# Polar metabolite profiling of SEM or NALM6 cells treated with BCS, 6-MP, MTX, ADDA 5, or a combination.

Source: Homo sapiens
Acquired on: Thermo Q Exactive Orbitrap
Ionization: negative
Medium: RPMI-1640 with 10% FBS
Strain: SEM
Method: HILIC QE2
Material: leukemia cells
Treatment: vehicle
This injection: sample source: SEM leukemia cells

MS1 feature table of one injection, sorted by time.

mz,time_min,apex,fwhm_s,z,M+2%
305.052,8.76,1.4e6,14,-,-
139.053,8.76,5.3e5,24,-,-
391.089,8.76,5.2e5,11,-,-
123.063,8.76,3.6e5,13,-,-
562.954,8.76,2.9e5,13,-,-
355.052,8.76,2.6e5,9,-,-
432.061,8.76,2.5e5,16,-,-
165.021,8.76,1.9e5,24,-,-
337.059,8.78,2.0e6,19,-,-
161.010,8.78,3.4e6,21,-,-
309.064,8.78,2.8e6,17,1,-
353.054,8.78,1.1e6,19,-,-
151.005,8.78,9.2e5,7,-,-
439.149,8.78,8.0e5,12,1,-
308.067,8.78,7.5e5,16,1,41
215.057,8.78,7.2e5,15,-,-
179.021,8.78,5.5e5,19,-,-
164.985,8.78,5.5e5,13,-,-
336.063,8.78,5.1e5,19,-,-
165.031,8.78,4.4e5,10,-,-
484.019,8.78,3.4e5,12,1,-
357.068,8.78,3.1e5,13,-,-
312.065,8.78,2.3e5,4,-,-
369.085,8.80,6.4e5,10,1,-
195.052,8.81,3.4e6,12,1,-
130.052,8.81,1.7e6,13,1,-
125.026,8.81,1.2e6,19,-,-
280.029,8.81,4.9e5,15,-,-
143.036,8.81,4.8e5,21,-,-
197.023,8.81,4.2e5,13,-,-
121.031,8.81,3.4e5,28,-,-
237.062,8.81,2.6e5,15,-,-
139.986,8.81,2.6e5,18,-,-
91.022,8.81,2.3e5,26,-,-
368.089,8.81,2.3e5,8,-,-
219.176,8.81,2.2e5,21,-,-
317.050,8.81,2.2e5,12,-,-
211.002,8.81,2.1e5,12,-,-
138.003,8.81,2.0e5,18,-,-
318.096,8.83,3.8e5,9,-,-
311.062,8.83,1.5e6,12,-,-
171.007,8.83,1.3e6,12,-,-
233.067,8.83,7.2e5,13,-,-
155.036,8.83,6.8e5,16,-,-
284.041,8.83,3.7e5,13,1,-
159.031,8.83,3.6e5,13,-,-
352.057,8.83,3.4e5,11,-,-
294.083,8.83,3.2e5,15,1,-
173.046,8.83,3.2e5,12,-,-
355.034,8.83,3.0e5,7,-,-
331.088,8.83,2.8e5,8,-,-
251.077,8.83,2.5e5,13,-,-
295.067,8.83,2.4e5,16,-,-
373.045,8.85,3.1e5,9,-,-
469.100,8.85,2.8e5,13,-,-
353.071,8.86,6.9e5,10,1,-
256.096,8.86,6.4e5,10,-,-
152.990,8.86,4.8e5,32,-,-
422.144,8.86,4.1e5,8,-,-
187.023,8.86,4.0e5,12,-,-
274.057,8.86,3.4e5,18,-,-
137.026,8.86,2.4e5,21,-,-
245.039,8.86,2.4e5,34,-,-
186.042,8.86,2.3e5,22,-,-
74.025,8.86,2.2e5,26,-,-
371.019,8.88,3.4e6,16,1,4
291.072,8.88,1.6e6,25,-,-
163.075,8.88,6.3e5,22,-,-
287.041,8.88,5.0e5,20,1,-
377.054,8.88,4.7e5,11,-,-
154.063,8.88,4.4e5,22,-,-
252.034,8.88,3.6e5,11,-,-
229.036,8.88,2.7e5,17,-,-
172.026,8.88,2.6e5,25,-,-
451.090,8.88,2.2e5,10,-,-
151.005,8.91,1.9e6,13,-,-
123.010,8.91,3.6e5,21,-,-
382.068,8.91,3.3e5,18,-,-
193.036,8.91,3.1e5,15,-,-
92.047,8.91,3.0e5,12,-,-
564.953,8.91,2.9e5,22,-,-
98.025,8.91,2.3e5,26,-,-
246.062,8.91,2.3e5,15,-,-
407.084,8.91,2.0e5,19,1,-
439.090,8.92,1.6e6,9,1,-
334.078,8.93,2.3e6,16,1,3
247.046,8.93,1.3e6,15,1,-
382.080,8.93,3.4e5,18,1,-
110.026,8.93,2.9e5,25,-,-
135.058,8.93,2.3e5,26,-,-
367.069,8.93,2.2e5,8,-,-
364.069,8.95,1.9e5,16,-,-
435.078,8.95,2.5e6,19,-,-
168.014,8.95,2.1e6,13,-,-
383.064,8.95,1.2e6,18,1,-
563.950,8.95,9.9e5,19,-,-
102.020,8.95,4.7e5,29,-,-
124.000,8.95,4.2e5,32,-,-
438.094,8.95,4.1e5,10,-,-
255.992,8.95,3.4e5,12,-,-
377.073,8.95,3.1e5,12,-,-
380.064,8.95,2.7e5,20,-,-
381.048,8.95,2.1e5,13,-,-
419.064,8.97,4.3e5,9,-,-
320.965,8.97,2.7e5,18,-,-
428.095,8.97,2.3e5,16,1,-
335.062,8.98,1.6e6,13,-,-
133.042,8.98,6.8e5,12,-,-
271.057,8.98,4.9e5,14,1,-
145.062,8.98,4.0e5,6,-,-
168.055,8.98,3.1e5,12,-,-
346.056,9.00,8.1e5,12,-,-
321.081,9.00,5.3e5,18,-,-
436.082,9.00,4.4e5,18,-,-
401.057,9.00,3.0e5,9,-,-
465.070,9.02,3.8e5,10,1,-
379.033,9.02,2.0e5,9,-,-
80.965,9.03,6.2e5,34,-,-
363.038,9.03,5.5e5,13,1,-
383.986,9.03,4.6e5,12,-,-
137.037,9.03,4.1e5,18,-,-
155.001,9.03,2.7e5,21,-,-
408.059,9.03,2.5e5,9,-,-
445.043,9.03,2.2e5,7,-,-
119.036,9.05,3.7e6,6,-,-
245.030,9.05,3.1e6,15,-,-
343.042,9.05,2.7e6,16,-,-
409.044,9.05,4.5e5,9,1,-
121.042,9.05,2.9e5,16,-,-
123.058,9.05,2.7e5,12,-,-
390.037,9.05,2.2e5,9,-,-
144.032,9.05,2.2e5,16,-,-
540.054,9.07,1.3e6,9,1,9
391.033,9.07,9.6e5,10,1,-
662.104,9.08,2.0e6,7,1,9
349.059,9.08,1.2e6,7,1,-
149.037,9.08,5.8e5,12,-,-
317.032,9.08,3.8e5,6,-,-
157.125,9.08,3.3e5,26,-,-
348.062,9.08,3.3e5,6,-,-
76.970,9.08,3.0e5,25,-,-
166.055,9.08,2.7e5,19,-,-
168.044,9.08,2.7e5,10,-,-
333.028,9.08,2.7e5,7,-,-
138.987,9.08,2.5e5,26,-,-
361.022,9.08,2.5e5,6,-,-
347.043,9.10,4.3e5,6,-,-
151.052,9.10,9.7e5,12,-,-
449.075,9.10,5.1e5,7,1,-
389.034,9.10,4.4e5,8,-,-
429.048,9.10,3.3e5,4,-,-
390.049,9.10,3.2e5,8,1,-
233.031,9.10,2.6e5,6,-,-
280.067,9.10,2.5e5,26,-,-
116.984,9.10,2.3e5,26,-,-
109.042,9.10,2.1e5,22,-,-
374.042,9.12,2.4e6,34,-,-
368.055,9.13,2.3e6,12,1,4
212.076,9.13,1.3e6,34,-,-
199.037,9.13,7.1e5,9,-,-
217.036,9.13,6.8e5,9,-,-
387.038,9.13,6.1e5,8,-,-
339.057,9.13,6.0e5,8,1,-
369.004,9.13,5.8e5,12,-,-
344.046,9.13,4.3e5,17,1,-
246.034,9.13,4.1e5,14,-,-
363.057,9.13,3.9e5,13,-,-
405.068,9.13,3.7e5,12,-,-
447.059,9.13,2.7e5,4,-,-
394.052,9.13,2.3e5,4,-,-
341.073,9.13,2.2e5,7,-,-
303.967,9.13,2.1e5,4,-,-
256.237,9.13,2.0e5,28,-,-
838.139,9.15,2.4e6,10,1,-
127.053,9.15,1.8e6,15,-,-
203.021,9.15,1.0e6,19,-,-
88.988,9.15,7.4e5,13,-,-
361.048,9.15,7.2e5,22,-,-
201.022,9.15,5.4e5,7,-,-
351.040,9.15,4.2e5,6,-,-
375.057,9.15,2.0e5,17,-,-
284.268,9.15,2.0e5,13,-,-
379.052,9.17,7.1e5,8,-,-
169.993,9.17,6.2e5,35,-,-
141.021,9.17,4.8e5,28,-,-
276.072,9.17,4.1e5,29,-,-
301.043,9.17,3.8e5,4,-,-
217.047,9.20,2.6e6,12,-,-
607.939,9.20,1.7e6,16,-,-
406.009,9.20,1.7e6,29,1,-
229.977,9.20,1.2e6,18,-,-
393.079,9.20,6.8e5,7,-,-
349.042,9.20,5.5e5,10,-,-
365.036,9.20,4.1e5,9,-,-
333.046,9.20,3.1e5,4,-,-
449.104,9.20,3.0e5,4,-,-
322.022,9.20,3.0e5,10,-,-
595.920,9.20,2.9e5,4,-,-
353.062,9.22,1.7e6,7,-,-
170.010,9.22,1.2e6,12,-,-
353.993,9.22,9.4e5,16,-,-
373.028,9.22,6.2e5,6,-,-
303.465,9.22,5.6e5,7,-,-
382.965,9.22,4.3e5,4,-,-
293.176,9.22,3.5e5,4,-,-
258.985,9.22,3.5e5,4,-,-
392.064,9.22,3.4e5,25,-,-
94.981,9.25,2.8e6,22,-,-
375.003,9.25,1.6e6,19,-,-
131.036,9.25,1.4e6,16,-,-
300.039,9.25,1.3e6,10,-,-
88.012,9.25,1.2e6,22,-,-
73.029,9.25,1.0e6,18,-,-
453.087,9.25,3.6e5,4,-,-
182.010,9.27,2.1e6,38,-,-
86.000,9.27,2.0e6,9,-,-
231.062,9.27,1.2e6,14,1,-
266.087,9.27,3.7e5,4,-,-
176.090,9.30,7.9e5,10,-,-
169.993,9.30,7.5e5,6,-,-
472.055,9.30,4.1e5,26,-,-
375.015,9.30,3.2e5,4,-,-
72.993,9.32,9.9e5,12,-,-
608.941,9.32,8.4e5,16,-,-
549.058,9.32,8.4e5,16,-,-
175.272,9.32,8.3e5,15,-,-
114.972,9.32,6.0e5,7,-,-
332.075,9.32,5.4e5,57,-,-
390.049,9.32,4.5e5,4,-,-
360.093,9.32,4.3e5,4,1,-
445.092,9.32,3.7e5,4,-,-
397.110,9.32,3.7e5,12,-,-
354.065,9.32,3.3e5,4,-,-
423.078,9.32,3.1e5,10,-,-
112.989,9.35,1.6e6,28,-,-
157.015,9.35,1.0e6,26,-,-
175.315,9.35,8.6e5,9,-,-
234.992,9.35,7.4e5,16,-,-
389.013,9.35,7.3e5,19,1,-
393.013,9.35,6.8e5,13,1,-
352.088,9.35,3.9e5,4,-,-
342.058,9.35,3.5e5,4,-,-
303.466,9.37,4.3e5,4,-,-
275.013,9.37,3.5e5,4,-,-
131.047,9.39,1.3e6,13,-,-
272.089,9.39,8.7e5,56,-,-
550.060,9.39,3.2e5,9,-,-
524.092,9.39,3.1e5,4,-,-
253.002,9.42,1.1e6,18,-,-
475.066,9.42,7.5e5,6,-,-
432.061,9.42,4.1e5,13,-,-
349.042,9.42,3.6e5,4,-,-
348.057,9.42,3.3e5,16,-,-
437.020,9.42,2.9e5,16,1,-
333.067,9.42,2.6e5,6,-,-
379.088,9.44,2.9e5,20,1,-
383.977,9.44,2.4e5,15,-,-
381.981,9.44,3.7e6,19,-,-
99.009,9.44,2.9e6,64,-,-
175.041,9.44,2.8e6,7,-,-
174.999,9.44,2.0e6,6,-,-
374.054,9.44,4.3e5,18,-,-
251.041,9.44,4.0e5,4,-,-
570.998,9.44,3.8e5,4,-,-
496.095,9.44,3.3e5,15,-,-
459.088,9.44,3.2e5,10,-,-
460.079,9.44,3.0e5,9,-,-
338.092,9.44,2.9e5,4,-,-
322.980,9.44,2.4e5,4,-,-
345.058,9.47,1.4e6,11,-,-
391.089,9.47,5.7e5,9,1,-
242.068,9.47,4.8e5,8,-,-
431.094,9.47,3.2e5,7,-,-
314.052,9.47,2.6e5,6,-,-
571.055,9.47,2.5e5,19,-,-
254.992,9.49,4.7e5,6,-,-
327.047,9.49,2.3e6,12,1,2
190.037,9.49,1.5e6,34,-,-
337.089,9.49,1.2e6,12,-,-
255.062,9.49,1.1e6,10,1,-
135.058,9.49,9.1e5,13,-,-
73.029,9.49,8.0e5,10,-,-
461.074,9.49,5.8e5,11,1,-
390.049,9.49,4.1e5,12,-,-
230.067,9.49,3.7e5,4,-,-
102.020,9.49,3.4e5,4,-,-
259.984,9.49,3.2e5,4,-,-
332.062,9.49,3.0e5,4,-,-
535.075,9.49,2.6e5,23,-,-
362.110,9.49,2.5e5,4,-,-
248.078,9.49,2.4e5,4,-,-
414.070,9.49,2.3e5,4,-,-
503.080,9.49,2.3e5,9,-,-
310.078,9.49,2.3e5,7,-,-
328.037,9.49,2.0e5,4,-,-
290.990,9.52,6.8e5,22,1,-
293.051,9.52,5.4e5,6,1,-
141.021,9.52,4.9e5,18,-,-
468.100,9.52,4.9e5,9,1,-
229.047,9.52,4.5e5,4,-,-
382.984,9.52,4.4e5,19,-,-
171.031,9.52,4.0e5,18,-,-
245.039,9.52,3.3e5,28,-,-
505.065,9.52,3.1e5,13,-,-
337.042,9.52,3.0e5,4,-,-
140.037,9.52,2.7e5,13,-,-
534.958,9.52,2.6e5,10,-,-
278.052,9.52,2.2e5,6,-,-
335.016,9.52,2.1e5,4,-,-
291.072,9.53,5.6e5,11,1,-
393.048,9.54,2.2e6,15,1,6
321.046,9.54,1.8e6,25,-,-
247.046,9.54,1.4e6,22,1,-
292.067,9.54,1.3e6,15,-,-
219.052,9.54,7.3e5,9,-,-
392.052,9.54,5.5e5,15,-,-
259.046,9.54,4.8e5,15,1,-
389.034,9.54,4.3e5,9,-,-
327.034,9.54,4.0e5,8,-,-
222.044,9.54,3.4e5,4,-,-
489.069,9.54,3.2e5,19,-,-
390.998,9.54,2.4e5,7,-,-
305.051,9.56,3.3e6,28,-,-
389.084,9.56,4.0e5,9,-,-
262.057,9.56,3.7e5,16,-,-
338.073,9.56,3.4e5,13,-,-
125.026,9.56,3.3e5,38,-,-
408.059,9.56,3.0e5,16,-,-
251.041,9.56,2.7e5,13,-,-
407.084,9.56,2.1e5,19,-,-
281.051,9.56,2.0e5,6,-,-
337.991,9.56,1.9e5,6,-,-
85.029,9.59,2.7e6,41,-,-
213.982,9.59,4.7e5,45,-,-
249.062,9.59,4.6e5,16,-,-
76.970,9.59,4.3e5,100,-,-
231.051,9.59,3.5e5,12,-,-
218.031,9.59,3.4e5,7,-,-
295.067,9.59,2.6e5,18,-,-
322.050,9.59,2.2e5,18,-,-
259.057,9.59,2.1e5,12,-,-
166.055,9.59,2.0e5,37,-,-
256.236,9.59,2.0e5,34,-,-
96.969,9.61,3.6e6,6,-,-
534.123,9.61,1.2e6,14,1,-
573.032,9.61,9.1e5,15,1,-
319.078,9.61,6.6e5,15,-,-
287.041,9.61,4.7e5,10,-,-
130.016,9.61,4.4e5,26,-,-
317.033,9.61,3.8e5,16,-,-
208.047,9.61,3.5e5,15,-,-
347.043,9.61,3.1e5,13,-,-
86.025,9.61,2.3e5,45,-,-
166.045,9.61,2.1e5,6,-,-
111.010,9.64,2.8e6,48,-,-
152.061,9.64,1.6e6,10,-,-
344.060,9.64,7.6e5,9,-,-
74.025,9.64,7.1e5,16,-,-
324.066,9.64,3.4e5,26,-,-
91.022,9.64,3.3e5,45,-,-
229.036,9.64,2.1e5,6,-,-
344.048,9.64,2.0e5,10,-,-
273.073,9.64,2.0e5,40,-,-
315.081,9.66,2.9e5,7,-,-
102.056,9.66,3.4e6,12,1,-
78.959,9.66,1.1e6,7,-,-
168.029,9.66,9.2e5,12,-,-
104.036,9.66,8.8e5,12,-,-
550.118,9.66,8.1e5,14,1,-
329.112,9.66,4.7e5,9,1,-
405.068,9.66,4.6e5,22,-,-
152.990,9.66,4.2e5,20,-,-
358.091,9.66,4.1e5,13,-,-
154.016,9.66,3.9e5,15,-,-
168.013,9.66,3.6e5,25,-,-
94.981,9.69,2.4e6,23,-,-
169.993,9.69,1.4e6,22,-,-
409.099,9.69,1.3e6,38,1,7
214.049,9.69,1.1e6,10,-,-
589.026,9.69,5.4e5,13,-,-
262.018,9.69,5.0e5,13,-,-
88.988,9.69,4.9e5,16,-,-
276.073,9.69,3.2e5,24,-,-
118.016,9.69,2.9e5,15,-,-
152.013,9.69,2.9e5,18,-,-
146.056,9.69,2.8e5,6,-,-
337.041,9.69,2.7e5,15,-,-
108.043,9.69,2.6e5,9,-,-
322.078,9.69,2.4e5,32,-,-
756.101,9.69,2.4e5,9,-,-
123.010,9.69,2.4e5,20,-,-
110.992,9.69,2.1e5,44,-,-
396.999,9.71,2.1e6,13,1,6
568.130,9.71,2.6e5,15,-,-
168.044,9.71,1.5e6,15,-,-
353.009,9.71,4.5e5,11,1,-
580.065,9.71,3.7e5,10,1,-
95.962,9.71,3.4e5,18,-,-
190.073,9.71,2.5e5,18,-,-
893.225,9.71,2.3e5,10,-,-
